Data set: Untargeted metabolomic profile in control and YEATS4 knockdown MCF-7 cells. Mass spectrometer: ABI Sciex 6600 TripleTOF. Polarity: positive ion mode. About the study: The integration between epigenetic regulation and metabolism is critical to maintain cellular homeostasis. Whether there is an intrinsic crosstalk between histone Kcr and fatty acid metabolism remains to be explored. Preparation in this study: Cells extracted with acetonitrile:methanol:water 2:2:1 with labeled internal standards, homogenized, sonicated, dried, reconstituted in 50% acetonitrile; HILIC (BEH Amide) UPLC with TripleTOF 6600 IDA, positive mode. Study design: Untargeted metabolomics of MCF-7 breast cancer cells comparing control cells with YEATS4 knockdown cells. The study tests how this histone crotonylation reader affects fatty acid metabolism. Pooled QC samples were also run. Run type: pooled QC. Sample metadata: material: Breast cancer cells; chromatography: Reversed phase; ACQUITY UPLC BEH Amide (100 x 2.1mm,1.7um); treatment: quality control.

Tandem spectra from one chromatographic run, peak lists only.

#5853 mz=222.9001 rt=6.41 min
mz_values = np.array([62.042,62.929,64.927,78.068,83.037,88.031,96.090,98.977,99.987,110.996,112.057,119.960,122.011,126.097,130.906,134.042,137.097,143.035,146.120,149.033,151.844,153.867,154.142,159.083,164.214,181.888,207.042,209.873])
intensity_values = np.array([250,250,250,250,250,250,500,749,250,250,250,250,250,250,250,250,250,214,214,500,214,999,214,250,250,250,250,500])

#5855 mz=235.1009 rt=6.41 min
mz_values = np.array([56.050,57.036,60.054,62.930,70.065,74.064,80.052,81.046,83.064,84.048,85.046,86.099,88.040,98.980,102.055,110.018,111.055,123.051,130.054,151.867,152.875,155.083,157.059,171.052,174.094,174.787,179.875,207.880])
intensity_values = np.array([663,67,135,270,67,337,67,67,67,135,67,67,135,67,270,67,67,67,135,999,135,67,67,67,67,67,337,621])

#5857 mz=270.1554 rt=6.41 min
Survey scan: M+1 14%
mz_values = np.array([66.040,70.066,84.048,98.063,110.078,110.948,111.147,112.063,123.062,131.915,138.047,153.865,155.051,165.069,166.007,169.041,171.105,173.102,175.108,181.871,190.120,191.109,196.245,199.884,204.145,209.883,253.162,270.157])
intensity_values = np.array([76,999,76,76,152,76,76,76,76,76,152,304,76,76,76,76,76,380,76,152,76,76,76,152,76,304,152,152])

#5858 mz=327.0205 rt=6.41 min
mz_values = np.array([45.941,62.965,70.066,72.085,86.099,87.914,98.063,98.987,100.045,102.058,110.075,122.923,143.077,151.118,153.071,153.867,155.098,155.864,156.973,165.085,171.990,173.096,175.002,181.875,184.080,193.984,230.127,300.813])
intensity_values = np.array([62,62,185,62,123,62,62,999,62,123,123,62,62,62,62,62,62,62,62,62,62,62,62,62,123,185,123,369])

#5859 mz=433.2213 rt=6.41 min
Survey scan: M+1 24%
mz_values = np.array([60.056,70.067,84.042,98.987,112.093,113.074,116.075,126.065,130.038,133.099,144.072,158.058,172.118,175.129,189.136,202.088,213.061,215.099,230.116,238.085,241.089,254.099,255.124,258.123,273.129,290.155,391.197,433.215])
intensity_values = np.array([55,55,55,111,55,111,111,55,55,55,55,55,55,343,55,55,55,55,55,55,222,111,111,55,277,111,111,999])

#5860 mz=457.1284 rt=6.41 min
mz_values = np.array([70.065,81.034,86.098,98.992,110.072,117.058,141.115,146.901,150.066,156.080,159.051,175.134,183.990,198.076,200.174,201.070,213.131,243.098,341.139,359.148,396.118,414.122,421.100,430.872,433.215,439.117,443.875,457.130])
intensity_values = np.array([129,258,258,129,258,258,129,129,129,517,129,258,129,129,129,258,387,645,258,999,387,387,258,258,387,947,258,517])

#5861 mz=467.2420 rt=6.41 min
mz_values = np.array([68.076,78.955,110.072,136.061,137.063,138.063,159.205,164.074,177.048,184.061,209.157,212.768,219.035,237.147,243.094,250.094,267.932,269.767,270.083,295.127,303.890,335.339,338.119,347.198,352.183,359.159,362.994,370.181])
intensity_values = np.array([333,333,666,333,333,333,333,333,333,333,666,333,333,999,333,333,333,333,333,333,333,333,333,333,333,333,333,333])

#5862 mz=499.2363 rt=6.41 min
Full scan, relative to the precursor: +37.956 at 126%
mz_values = np.array([68.060,70.065,95.127,116.075,150.840,172.073,179.052,197.144,201.128,202.098,211.066,214.123,215.150,231.115,243.111,251.104,254.151,262.977,273.768,279.104,282.193,285.119,296.142,321.127,323.092,324.124,352.067,384.215])
intensity_values = np.array([333,333,333,333,333,333,333,333,333,333,666,333,333,333,333,333,333,333,333,333,333,333,999,333,333,999,999,666])

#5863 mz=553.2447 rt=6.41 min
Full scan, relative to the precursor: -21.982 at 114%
mz_values = np.array([55.027,129.108,149.059,196.771,222.107,229.151,235.082,243.949,294.856,311.765,337.295,347.659,348.776,353.070,355.067,356.058,358.081,362.090,388.192,392.212,402.141,403.091,405.312,405.903,424.102,438.228,499.323,551.578])
intensity_values = np.array([500,500,500,500,999,500,500,500,500,500,500,428,428,500,500,500,500,500,500,500,428,428,428,428,500,500,500,500])

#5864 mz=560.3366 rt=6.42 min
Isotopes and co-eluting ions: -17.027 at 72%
mz_values = np.array([86.096,89.060,118.091,136.064,145.034,223.089,269.093,270.739,284.054,325.124,330.074,348.078,368.304,378.441,380.854,387.157,400.699,428.039,439.167,507.863,516.188,529.654,542.117,542.349,543.105,543.309,551.265,553.253])
intensity_values = np.array([666,333,333,999,333,333,333,333,333,333,333,999,333,333,333,333,333,333,333,333,333,333,333,333,333,333,333,999])

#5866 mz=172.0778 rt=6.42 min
mz_values = np.array([45.043,55.078,56.051,57.033,69.069,71.047,72.047,81.053,82.029,83.071,84.049,85.036,98.053,100.039,105.017,107.139,108.078,109.066,110.027,111.070,114.897,121.870,125.100,126.011,127.082,128.040,137.012,148.970])
intensity_values = np.array([250,250,999,250,250,250,500,250,749,250,500,250,250,749,250,250,250,250,250,250,214,250,250,250,250,250,250,250])

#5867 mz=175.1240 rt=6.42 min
mz_values = np.array([43.028,60.057,70.068,71.052,72.081,84.084,101.017,116.076,130.102,147.027])
intensity_values = np.array([41,168,999,41,41,41,55,41,41,41])

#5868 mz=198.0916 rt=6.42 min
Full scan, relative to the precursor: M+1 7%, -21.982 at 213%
mz_values = np.array([44.036,56.974,70.065,71.953,84.993,95.065,96.046,98.978,109.056,120.020,124.093,128.063,132.052,133.974,136.056,138.052,138.991,140.112,142.958,144.096,144.854,149.186,152.073,152.868,153.073,153.957,159.015,193.070])
intensity_values = np.array([47,47,94,47,47,47,47,999,47,47,94,40,40,40,40,47,40,40,40,40,40,40,47,40,94,40,47,47])

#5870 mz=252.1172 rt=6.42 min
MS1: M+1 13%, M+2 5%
mz_values = np.array([59.051,68.050,69.034,72.083,82.067,84.046,85.032,86.064,87.045,96.046,98.060,102.065,104.073,110.060,114.056,116.073,122.084,123.051,124.080,128.074,130.055,142.050,152.073,170.090,179.873,188.100,206.109,207.882])
intensity_values = np.array([98,663,462,98,147,999,245,196,147,196,497,98,294,147,565,147,147,98,196,196,498,147,371,245,147,380,846,245])

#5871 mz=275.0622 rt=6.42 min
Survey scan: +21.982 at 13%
mz_values = np.array([42.916,81.034,84.082,94.994,113.004,157.047,170.084,206.117])
intensity_values = np.array([40,81,40,40,999,40,40,40])

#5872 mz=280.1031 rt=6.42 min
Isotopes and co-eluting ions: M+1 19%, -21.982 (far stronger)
mz_values = np.array([57.071,72.084,81.037,84.048,86.103,97.032,100.039,104.109,113.002,130.090,142.035,149.024,150.026,180.073,201.050,202.058,209.070,216.141,221.026,262.187])
intensity_values = np.array([130,65,97,97,163,65,65,880,65,65,97,574,565,65,97,97,65,65,999,65])

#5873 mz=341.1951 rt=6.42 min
mz_values = np.array([70.066,77.097,84.046,85.028,86.097,98.064,104.110,110.072,114.104,116.082,126.059,129.110,145.057,147.084,149.030,150.028,155.081,164.005,175.123,182.072,183.057,183.874,187.122,195.248,213.133,221.030,227.112,244.138])
intensity_values = np.array([999,92,184,92,92,92,184,184,92,92,184,92,92,276,276,184,92,184,92,92,92,92,92,92,184,276,184,609])

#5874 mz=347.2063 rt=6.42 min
mz_values = np.array([44.051,60.045,74.065,84.082,86.063,98.989,101.111,114.058,115.032,124.010,126.094,129.105,130.089,138.927,147.119,153.111,155.090,159.077,173.102,183.080,183.986,200.152,201.094,202.052,214.063,218.160,224.156,234.152])
intensity_values = np.array([81,218,81,699,81,81,81,122,81,81,122,999,558,81,621,81,81,81,81,81,81,81,81,81,122,163,81,163])

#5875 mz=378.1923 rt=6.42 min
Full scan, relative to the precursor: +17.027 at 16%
mz_values = np.array([84.084,94.033,101.108,104.101,110.075,127.090,129.032,130.092,134.101,135.091,147.116,151.116,156.059,164.863,177.100,178.096,179.112,182.060,188.098,195.115,217.799,218.152,223.114,226.079,241.091,294.075,332.191,378.195])
intensity_values = np.array([416,98,49,49,148,49,49,98,148,49,98,49,49,49,49,49,307,49,49,197,49,49,999,49,49,98,98,148])

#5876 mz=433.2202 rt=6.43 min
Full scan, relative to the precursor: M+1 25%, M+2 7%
mz_values = np.array([40.963,70.066,73.057,74.065,86.097,88.040,112.088,113.084,116.079,126.059,127.972,130.108,133.883,144.065,147.831,158.095,171.094,175.125,196.074,198.918,223.112,241.095,273.133,290.150,371.196,389.190,415.209,433.221])
intensity_values = np.array([33,166,33,33,33,33,100,33,33,33,33,67,33,33,33,133,33,313,67,33,100,67,133,67,67,67,100,999])

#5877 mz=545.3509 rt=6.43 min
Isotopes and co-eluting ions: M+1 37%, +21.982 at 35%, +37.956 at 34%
mz_values = np.array([129.118,141.110,147.113,157.103,171.998,173.124,175.130,185.938,186.087,199.106,200.047,201.102,211.098,217.082,229.032,256.138,286.150,327.218,332.158,347.245,381.227,399.251,415.192,433.221,459.754,501.338,527.340,545.358])
intensity_values = np.array([35,35,35,71,35,35,71,35,35,35,35,35,35,35,35,107,71,71,107,107,71,71,71,142,71,107,177,999])

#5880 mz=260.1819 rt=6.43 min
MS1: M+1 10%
mz_values = np.array([43.056,46.067,70.067,71.062,72.083,76.042,86.098,87.057,88.089,92.100,98.059,98.981,104.107,105.116,106.117,112.091,114.073,115.088,116.072,127.012,129.107,156.073,158.136,172.114,173.098,190.127,203.152,215.123])
intensity_values = np.array([60,229,999,225,60,90,120,60,232,60,60,379,435,60,120,90,90,280,191,90,90,199,90,309,316,90,120,90])

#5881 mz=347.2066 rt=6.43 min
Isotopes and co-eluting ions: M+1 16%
mz_values = np.array([44.050,60.046,70.066,74.062,84.082,86.062,101.111,104.109,113.075,114.058,115.034,116.075,128.075,129.103,130.090,147.112,155.088,156.073,170.004,173.094,183.080,183.984,192.084,200.148,201.102,218.164,234.152,329.193])
intensity_values = np.array([237,322,142,142,999,142,95,95,95,190,95,95,95,989,439,511,237,237,95,95,142,95,95,142,142,190,639,190])

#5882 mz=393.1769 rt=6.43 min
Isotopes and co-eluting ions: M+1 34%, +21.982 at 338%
mz_values = np.array([84.046,87.051,104.951,110.026,126.057,129.110,130.089,131.049,136.071,138.062,147.123,150.033,156.033,168.065,171.847,172.075,173.066,186.083,187.907,190.092,198.070,204.094,208.178,214.094,218.006,230.150,234.098,235.121])
intensity_values = np.array([533,84,84,167,999,167,251,167,167,251,167,84,334,84,84,84,334,84,84,167,84,167,84,84,84,84,84,84])

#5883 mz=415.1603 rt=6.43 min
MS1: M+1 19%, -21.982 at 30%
mz_values = np.array([110.074,123.058,143.030,195.042,212.069,225.100,226.079,243.107,295.115,312.135,352.975,358.145,393.298,397.148,398.126,415.163])
intensity_values = np.array([23,73,47,47,65,47,35,59,364,35,23,23,23,85,72,999])

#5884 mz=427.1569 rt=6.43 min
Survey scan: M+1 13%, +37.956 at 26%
mz_values = np.array([40.011,70.065,84.046,97.029,110.130,123.068,128.972,130.052,136.064,145.030,165.045,169.134,180.919,184.068,209.063,225.100,226.088,227.851,248.031,250.105,252.174,253.092,259.086,278.086,295.100,298.111,397.154,415.146])
intensity_values = np.array([56,56,113,169,56,113,56,476,999,56,56,56,56,56,56,56,56,56,56,636,56,56,56,56,169,169,113,428])

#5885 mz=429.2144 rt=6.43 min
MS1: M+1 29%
mz_values = np.array([56.043,70.066,74.062,99.056,105.995,116.079,130.055,136.068,156.057,166.183,171.118,181.106,196.060,199.114,203.200,213.086,217.088,224.148,227.088,231.108,250.107,270.108,280.873,284.206,293.194,296.137,314.147,332.155])
intensity_values = np.array([200,999,200,200,200,599,400,400,200,200,400,400,400,400,200,200,400,200,200,599,200,200,200,200,200,400,599,400])

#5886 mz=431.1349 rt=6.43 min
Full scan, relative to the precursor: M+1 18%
mz_values = np.array([40.005,61.072,62.015,65.075,66.099,70.072,84.042,95.062,98.985,101.072,129.107,171.123,202.204,213.094,222.042,233.104,267.093,280.729,285.164,311.095,316.098,330.063,337.236,352.959,370.032,395.249,414.193,431.129])
intensity_values = np.array([71,60,60,71,60,71,71,71,141,71,71,71,71,141,71,71,71,71,71,141,71,71,71,71,71,71,71,999])

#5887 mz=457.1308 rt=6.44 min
mz_values = np.array([46.953,70.071,81.036,99.051,116.049,117.053,152.134,156.083,213.141,216.083,227.078,229.102,243.098,298.194,313.213,320.239,323.125,341.144,359.148,377.168,396.101,414.130,421.106,430.858,431.132,439.117,443.886,457.130])
intensity_values = np.array([89,89,178,89,89,178,89,89,89,89,89,89,356,89,89,89,89,178,580,178,178,444,267,267,178,999,178,356])

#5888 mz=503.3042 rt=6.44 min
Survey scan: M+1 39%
mz_values = np.array([84.085,129.073,130.082,131.877,134.913,147.106,149.050,167.874,175.119,176.808,210.060,212.067,213.100,224.175,227.116,230.131,240.106,243.046,244.068,246.202,252.121,258.114,308.121,355.183,356.243,357.196,444.230,468.264])
intensity_values = np.array([200,399,200,200,200,200,200,200,399,200,200,200,200,200,399,200,999,399,200,399,200,799,200,399,399,399,399,399])

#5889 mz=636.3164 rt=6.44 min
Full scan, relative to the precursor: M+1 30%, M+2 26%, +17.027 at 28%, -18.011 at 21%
mz_values = np.array([102.873,126.851,156.176,157.149,240.103,243.188,254.086,258.121,269.250,275.839,316.175,329.094,330.089,372.190,451.967,463.253,465.894,488.858,503.303,503.770,506.116,507.097,531.026,572.191,618.321,619.278,634.327,636.318])
intensity_values = np.array([49,49,98,49,49,49,49,49,49,49,49,49,49,49,49,49,49,49,98,49,49,49,49,49,49,49,98,999])

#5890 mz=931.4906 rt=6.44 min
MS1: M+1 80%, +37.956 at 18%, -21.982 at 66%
mz_values = np.array([53.019,78.063,88.917,89.041,102.983,154.993,323.787,330.084,346.918,371.120,396.057,451.746,456.746,537.288,545.459,547.855,551.208,556.023,574.163,626.149,636.318,680.152,706.525,717.331,739.157,756.107,927.258,931.500])
intensity_values = np.array([22,22,22,22,22,22,22,22,22,44,22,22,22,22,22,22,22,22,22,22,89,22,22,22,22,22,44,999])

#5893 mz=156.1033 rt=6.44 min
mz_values = np.array([56.051,81.047,82.053,83.063,93.048,95.062,110.075])
intensity_values = np.array([89,66,152,626,373,97,999])

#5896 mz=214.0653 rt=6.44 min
mz_values = np.array([43.055,56.967,70.068,71.072,72.084,82.980,84.051,85.107,88.044,93.084,95.069,96.067,108.061,108.965,110.072,110.979,112.953,117.081,122.081,123.012,139.986,145.017,153.066,155.859,158.100,166.158,175.128,192.126])
intensity_values = np.array([166,333,999,666,166,166,166,333,166,333,166,166,166,166,333,166,166,166,166,166,166,143,166,166,166,166,166,166])

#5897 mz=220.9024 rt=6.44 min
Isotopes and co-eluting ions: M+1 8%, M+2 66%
mz_values = np.array([52.000,56.968,58.008,58.995,62.933,70.066,72.877,83.042,84.048,85.044,88.023,110.969,130.066,138.057,140.070,151.862,156.068,158.065,163.101,175.041,176.009,178.147,179.877,186.124,187.089,189.096,204.117,207.876])
intensity_values = np.array([171,171,171,171,400,400,200,200,200,200,200,200,200,200,200,999,200,400,200,200,200,200,200,200,400,799,400,400])

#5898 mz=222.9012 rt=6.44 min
mz_values = np.array([64.931,70.070,72.084,88.023,91.051,98.977,99.983,112.043,134.026,142.857,147.058,149.029,153.863,154.184,156.984,157.105,158.994,160.116,162.080,162.988,163.124,164.122,165.071,167.930,181.882,188.084,208.124,209.879])
intensity_values = np.array([155,155,155,464,155,999,464,155,155,155,155,774,984,133,133,133,155,133,133,133,133,155,155,133,155,155,155,619])

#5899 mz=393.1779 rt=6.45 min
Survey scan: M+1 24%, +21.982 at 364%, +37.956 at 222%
mz_values = np.array([56.053,70.067,72.071,81.037,84.046,86.064,87.051,88.024,96.042,103.052,110.026,125.071,126.057,131.048,136.061,138.060,144.075,155.049,156.040,163.035,172.064,173.061,186.091,190.083,198.098,204.094,215.963,227.126])
intensity_values = np.array([49,49,49,99,247,49,49,49,49,49,99,49,999,99,49,197,49,99,148,49,49,451,49,247,49,197,49,49])

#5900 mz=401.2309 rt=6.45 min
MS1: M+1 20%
mz_values = np.array([70.066,102.055,112.090,115.090,116.072,130.055,140.085,158.095,175.125,209.108,226.126,227.122,244.140,251.122,255.160,256.142,258.168,268.153,269.139,286.161,304.174,307.152,324.164,342.186,353.210,371.223,383.221,401.231])
intensity_values = np.array([150,28,170,143,276,89,111,38,37,17,24,22,17,43,124,17,122,22,22,367,268,38,22,42,33,22,61,999])

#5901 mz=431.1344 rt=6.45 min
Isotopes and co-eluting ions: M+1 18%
mz_values = np.array([59.032,70.070,93.045,112.040,115.093,116.078,118.079,130.110,140.090,147.073,156.083,175.127,196.111,208.115,221.113,226.134,227.116,244.138,245.099,251.140,255.160,268.151,272.152,286.169,304.179,383.224,401.236,431.132])
intensity_values = np.array([75,226,75,226,151,151,75,75,75,75,151,75,151,75,75,75,75,75,75,75,151,151,75,226,302,151,999,638])

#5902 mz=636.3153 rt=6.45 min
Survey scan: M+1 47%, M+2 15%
mz_values = np.array([55.895,80.880,114.140,186.078,253.016,269.270,283.138,308.098,349.283,354.847,366.141,368.040,369.311,389.206,408.893,411.195,415.195,431.123,431.257,486.735,488.991,499.718,502.061,529.957,531.725,539.231,542.087,636.307])
intensity_values = np.array([37,37,37,37,37,37,37,37,37,37,37,37,37,37,37,37,37,74,37,37,37,37,37,37,37,74,37,999])

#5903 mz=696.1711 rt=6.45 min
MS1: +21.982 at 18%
mz_values = np.array([66.022,94.931,136.064,138.938,151.953,180.851,232.082,234.077,252.085,283.160,332.066,346.020,348.089,348.839,349.083,350.337,365.690,389.045,389.187,430.056,482.669,507.163,518.074,520.101,541.086,544.088,636.303,679.137])
intensity_values = np.array([58,58,115,58,58,58,58,58,58,58,115,58,115,58,58,58,58,115,58,58,58,58,58,58,115,230,377,999])

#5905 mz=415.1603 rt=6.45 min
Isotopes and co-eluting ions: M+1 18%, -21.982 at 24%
mz_values = np.array([64.054,70.067,72.080,110.071,123.054,143.038,149.077,157.197,165.072,178.019,187.093,194.052,195.040,196.074,199.114,204.112,212.071,213.059,220.076,225.100,226.083,238.093,243.102,295.114,340.117,358.142,397.165,398.143])
intensity_values = np.array([48,48,97,48,317,194,48,48,145,97,48,48,145,48,48,48,242,48,145,145,194,97,598,999,97,145,194,242])

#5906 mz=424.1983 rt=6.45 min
mz_values = np.array([84.042,85.029,91.044,99.030,100.080,115.035,120.091,123.055,127.039,130.047,145.057,152.004,163.076,166.067,176.999,187.033,195.042,206.059,214.024,223.090,226.081,244.122,251.226,262.135,269.997,295.114,415.163,424.200])
intensity_values = np.array([124,371,124,124,619,124,124,124,124,124,248,124,124,124,124,124,124,124,124,124,248,248,124,248,124,371,999,248])

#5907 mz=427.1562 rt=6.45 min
mz_values = np.array([78.952,84.046,97.029,130.052,136.067,145.035,150.059,163.049,178.072,178.841,179.995,209.092,225.956,231.110,246.999,250.096,281.106,298.118,312.112,328.123,340.926,356.132,359.004,367.059,392.214,409.208,410.175,412.721])
intensity_values = np.array([88,263,263,999,991,88,88,88,88,88,88,88,88,88,88,771,88,351,88,88,88,176,88,88,88,88,88,88])

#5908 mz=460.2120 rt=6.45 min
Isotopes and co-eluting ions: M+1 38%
mz_values = np.array([180.097,194.103,313.161])
intensity_values = np.array([56,56,999])

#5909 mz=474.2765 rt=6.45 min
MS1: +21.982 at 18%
mz_values = np.array([74.059,84.081,129.108,129.941,169.103,186.026,199.078,201.114,212.159,213.092,220.105,227.090,230.161,238.911,240.962,244.164,246.131,255.115,263.144,264.141,281.160,313.161,317.183,323.183,327.141,359.199,400.237,474.280])
intensity_values = np.array([132,132,999,132,66,66,66,66,66,66,66,66,198,66,132,132,66,66,66,66,66,263,132,198,198,132,132,806])

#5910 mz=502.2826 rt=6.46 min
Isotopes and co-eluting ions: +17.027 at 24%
mz_values = np.array([85.033,102.057,154.865,155.035,157.024,159.079,173.105,183.021,186.122,200.019,215.119,227.103,230.131,244.153,251.086,257.209,258.057,263.093,268.158,270.092,276.161,284.130,323.021,326.156,368.029,369.038,415.186,474.270])
intensity_values = np.array([152,456,152,152,152,152,152,152,152,152,304,152,152,152,152,152,304,152,152,152,152,152,304,304,999,456,304,304])

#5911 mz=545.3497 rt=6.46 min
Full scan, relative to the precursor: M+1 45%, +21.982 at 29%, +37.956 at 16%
mz_values = np.array([70.066,72.080,155.082,171.125,173.135,183.862,184.085,189.920,199.124,209.104,217.144,233.059,260.229,268.135,278.154,286.154,298.147,299.138,301.154,327.136,347.253,381.218,399.257,444.309,501.331,502.288,509.105,527.337])
intensity_values = np.array([132,132,132,132,132,132,132,132,265,132,132,132,265,397,132,265,132,132,132,265,265,265,265,265,397,851,265,999])

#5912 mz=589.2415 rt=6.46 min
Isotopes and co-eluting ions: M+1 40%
mz_values = np.array([180.092,254.153,280.105,299.017,330.081,374.052,449.154,509.089,527.107,545.361])
intensity_values = np.array([999,78,117,78,117,78,78,117,195,222])

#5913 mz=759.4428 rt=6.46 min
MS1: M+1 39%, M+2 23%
mz_values = np.array([60.972,67.909,71.920,175.125,180.093,181.873,216.244,221.097,266.758,330.073,355.098,361.172,403.980,416.057,417.089,430.058,467.853,497.891,499.190,503.129,504.135,509.076,520.976,527.114,549.955,589.324,742.434,759.441])
intensity_values = np.array([15,15,15,15,45,15,15,15,15,15,15,15,15,15,15,15,15,15,15,30,15,15,15,15,15,45,30,999])

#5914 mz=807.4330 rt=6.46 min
mz_values = np.array([45.979,88.030,110.041,178.077,198.068,204.086,232.141,254.962,282.066,286.889,333.137,340.703,359.164,376.134,421.983,460.191,461.087,467.832,557.273,609.004,616.874,634.677,670.972,674.063,674.388,676.079,759.453,807.425])
intensity_values = np.array([19,19,19,19,19,19,19,19,19,39,19,19,39,19,19,19,19,19,112,19,19,19,19,19,19,19,221,999])
